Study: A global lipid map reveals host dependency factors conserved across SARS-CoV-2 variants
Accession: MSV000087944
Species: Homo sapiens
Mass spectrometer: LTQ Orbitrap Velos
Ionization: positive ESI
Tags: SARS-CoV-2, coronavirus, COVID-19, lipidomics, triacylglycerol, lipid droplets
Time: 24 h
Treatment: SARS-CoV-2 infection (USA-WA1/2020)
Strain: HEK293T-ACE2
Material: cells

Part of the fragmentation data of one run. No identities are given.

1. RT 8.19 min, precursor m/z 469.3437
426.225:100 451.315:19 413.017:15 272.325:10 315.361:8 452.391:8 424.442:5 450.217:4 423.415:3 271.262:3 440.425:3 409.503:3 154.959:2 365.309:2

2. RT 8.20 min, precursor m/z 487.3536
347.338:100 346.335:13 316.345:6 273.304:4 155.012:4 265.949:2 191.096:2 356.357:2 408.684:2 216.064:2 175.092:2 340.051:2 252.250:2 192.193:2

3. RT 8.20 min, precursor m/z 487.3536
470.366:100 347.344:35 469.432:28 346.361:9 427.326:4 426.268:1

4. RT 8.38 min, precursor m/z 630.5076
133.086:100 177.113:34 134.090:31 184.074:27 417.260:20 416.259:15 90.063:15 178.116:14 135.091:12 489.359:10 630.504:8 179.117:7 221.139:6 415.256:6

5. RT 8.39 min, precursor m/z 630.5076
417.234:100 416.256:84 415.235:35 613.445:29 612.558:24 489.343:10 176.990:5 184.037:3 133.047:3 178.132:2 611.264:2 221.186:2 570.429:2 586.431:2

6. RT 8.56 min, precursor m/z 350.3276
171.066:100 218.128:97 332.265:35 333.317:15 115.035:6 143.072:6 290.231:5 262.143:3 206.138:3 304.341:3 164.193:2 251.222:2 189.208:2 156.133:2

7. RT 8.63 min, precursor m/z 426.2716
105.070:100 106.074:64 107.077:10 331.199:7 303.166:5 330.195:4 226.132:4 367.286:3 302.163:3 252.147:2 253.150:2 227.134:2 153.988:1 136.102:1

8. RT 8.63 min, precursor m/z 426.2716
303.120:100 302.154:71 226.098:33 227.087:19 225.068:13 301.214:12 105.072:10 331.190:9 106.060:7 409.283:6 408.293:6 330.183:4 107.053:2 367.334:2

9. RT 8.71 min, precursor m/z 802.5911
785.474:100 283.210:98 784.343:11 415.201:7 327.224:3 503.229:3 459.381:2 741.627:2 371.224:2 697.525:1 309.102:1 353.160:1 176.990:1 397.227:1

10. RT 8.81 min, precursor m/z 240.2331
222.087:100 100.100:93 223.096:55 86.111:42 180.207:39 152.123:29 194.124:22 136.148:20 206.228:19 141.120:18 164.169:15 183.189:15 123.148:15 166.091:8

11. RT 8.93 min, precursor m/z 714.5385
697.499:100 283.247:97 696.609:24 415.306:7 698.115:3 327.202:2 459.191:2 609.377:2 653.499:1 414.693:1 353.207:1 309.168:1 265.070:1 371.253:1

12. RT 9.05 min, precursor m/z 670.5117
653.348:100 654.033:79 415.223:5 651.725:3 327.282:2 371.256:2 459.206:1 609.462:1 565.424:1

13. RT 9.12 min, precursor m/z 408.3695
391.307:100 390.243:66 209.120:29 348.196:10 195.213:7 372.287:6 320.280:5 366.373:4 362.323:4 350.252:4 349.301:3 373.279:3 363.264:3 346.416:3

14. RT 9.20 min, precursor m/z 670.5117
653.509:100 283.227:77 652.775:28 651.940:7 415.324:3 609.477:3 565.355:2 635.525:2 611.266:2 610.435:2 413.991:2 371.157:1 309.070:1 459.330:1

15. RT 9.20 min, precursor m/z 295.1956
277.176:100 149.126:16 259.272:14 237.192:13 235.116:12 123.128:11 249.205:10 137.089:8 207.080:8 278.245:6 217.151:6 181.137:6 241.152:5 159.122:5

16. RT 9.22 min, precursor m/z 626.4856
609.492:100 283.279:61 608.646:21 415.278:3 327.265:1 521.504:1

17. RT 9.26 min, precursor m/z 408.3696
391.349:100 390.439:47 209.117:44 195.046:4 348.307:4 389.440:3 372.260:3 366.377:3 363.172:2 123.089:2 133.075:2 320.210:2 248.735:2 362.279:2

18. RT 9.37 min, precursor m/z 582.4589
565.708:100 283.277:38 564.559:12

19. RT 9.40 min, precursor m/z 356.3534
338.266:100 339.269:34 296.213:31 324.271:16 310.759:10 268.206:8 297.192:8 320.394:8 298.246:7 309.714:7 282.221:7 127.139:6 293.333:6 283.237:6

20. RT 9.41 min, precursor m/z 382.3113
300.199:100 364.331:34 365.267:8 322.300:7 173.202:6 346.364:4 159.158:4 336.354:3 255.321:2 323.283:2 133.123:2 347.353:2 304.137:1 294.223:1

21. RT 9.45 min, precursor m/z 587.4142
569.460:100 568.468:39 570.379:20 527.495:16 499.263:15 551.433:12 529.438:11 540.792:10 455.325:9 543.390:9 537.104:8 487.453:8 305.316:8 457.230:7

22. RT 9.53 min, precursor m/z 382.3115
300.201:100 364.264:36 322.252:18 365.323:8 346.276:5 173.164:4 255.239:4 320.358:4 301.262:3 268.208:3 363.372:3 341.128:3 223.141:2 137.153:2

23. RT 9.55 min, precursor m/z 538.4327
521.697:100 520.778:20 519.781:3

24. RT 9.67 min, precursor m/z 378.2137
360.220:100 122.988:19 361.142:17 318.298:17 115.093:10 201.205:10 248.230:9 117.122:8 97.110:8 141.043:8 350.333:8 334.213:8 290.251:7 278.275:7

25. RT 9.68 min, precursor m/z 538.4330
521.451:100 283.269:40 520.809:29 519.402:2 415.410:1

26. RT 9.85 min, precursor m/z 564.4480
547.677:100 546.974:26 309.278:25 545.784:3

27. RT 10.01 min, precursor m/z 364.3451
272.337:100 290.283:75 346.382:55 345.414:18 289.220:7 121.141:1 149.118:1

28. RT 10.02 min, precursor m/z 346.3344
272.284:100 254.265:48 271.286:35 253.264:16 135.079:14 290.269:11 121.073:10 149.095:7 97.108:7 95.108:7 328.276:6 136.081:6 81.114:6 270.304:6

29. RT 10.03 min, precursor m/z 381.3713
363.265:100 345.241:18 321.228:14 335.386:9 151.146:6 364.383:6 307.275:5 193.083:5 165.146:5 293.251:3 327.395:3 317.333:3 209.175:3 179.219:3

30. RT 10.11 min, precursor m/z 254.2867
135.034:100 121.090:91 149.158:40 163.209:20 122.151:20 236.118:18 136.019:17 198.165:14 150.089:10 137.132:9 197.193:8 164.167:7 184.174:7 237.204:7
